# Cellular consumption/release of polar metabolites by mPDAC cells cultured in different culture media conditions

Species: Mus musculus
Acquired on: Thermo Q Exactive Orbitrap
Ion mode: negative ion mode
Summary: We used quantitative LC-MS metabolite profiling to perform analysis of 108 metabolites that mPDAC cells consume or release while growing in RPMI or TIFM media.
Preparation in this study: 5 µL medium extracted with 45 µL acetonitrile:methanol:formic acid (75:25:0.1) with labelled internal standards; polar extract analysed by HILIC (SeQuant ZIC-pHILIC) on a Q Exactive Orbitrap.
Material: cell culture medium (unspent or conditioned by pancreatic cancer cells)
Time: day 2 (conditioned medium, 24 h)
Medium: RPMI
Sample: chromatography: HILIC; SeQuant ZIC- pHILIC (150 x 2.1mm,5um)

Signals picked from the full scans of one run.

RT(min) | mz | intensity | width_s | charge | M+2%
5.03 | 553.791 | 1.9e4 | 8 | - | -
5.05 | 277.020 | 8.0e4 | 22 | - | -
5.05 | 112.972 | 2.8e4 | 8 | - | -
5.05 | 166.995 | 2.2e4 | 27 | - | -
5.05 | 199.956 | 2.0e4 | 17 | - | -
5.05 | 163.989 | 1.9e4 | 117 | - | -
5.08 | 143.977 | 2.4e4 | 16 | - | -
5.10 | 450.986 | 2.4e4 | 13 | - | -
5.10 | 260.931 | 1.9e4 | 12 | - | -
5.12 | 159.508 | 3.2e4 | 18 | - | -
5.12 | 81.046 | 2.0e4 | 60 | - | -
5.12 | 112.987 | 2.0e4 | 121 | - | -
5.14 | 401.102 | 3.7e4 | 13 | - | -
5.14 | 113.036 | 3.1e4 | 8 | - | -
5.14 | 409.088 | 2.7e4 | 17 | - | -
5.14 | 144.031 | 2.5e4 | 22 | - | -
5.14 | 116.036 | 2.0e4 | 69 | - | -
5.14 | 156.079 | 1.9e4 | 17 | - | -
5.16 | 149.048 | 5.0e4 | 14 | - | -
5.16 | 226.132 | 1.9e4 | 19 | - | -
5.18 | 76.971 | 1.4e5 | 7 | - | -
5.18 | 80.012 | 1.0e5 | 69 | - | -
5.18 | 392.072 | 6.6e4 | 16 | - | -
5.18 | 500.093 | 3.5e4 | 17 | - | -
5.20 | 326.127 | 1.9e5 | 22 | 1 | -
5.20 | 322.080 | 2.6e4 | 13 | - | -
5.22 | 274.883 | 5.5e4 | 76 | - | -
5.22 | 148.045 | 2.3e4 | 14 | - | -
5.22 | 523.381 | 1.9e4 | 59 | - | -
5.24 | 400.058 | 4.1e4 | 20 | - | -
5.24 | 94.984 | 4.0e4 | 17 | - | -
5.24 | 236.095 | 2.7e4 | 14 | - | -
5.24 | 662.399 | 2.0e4 | 18 | - | -
5.26 | 638.010 | 2.5e4 | 19 | - | -
5.28 | 134.037 | 6.6e4 | 16 | - | -
5.30 | 94.992 | 2.3e4 | 24 | - | -
5.30 | 242.105 | 2.0e4 | 55 | - | -
5.32 | 243.083 | 1.7e5 | 16 | 1 | -
5.32 | 104.004 | 2.0e4 | 11 | - | -
5.32 | 152.048 | 1.9e4 | 17 | - | -
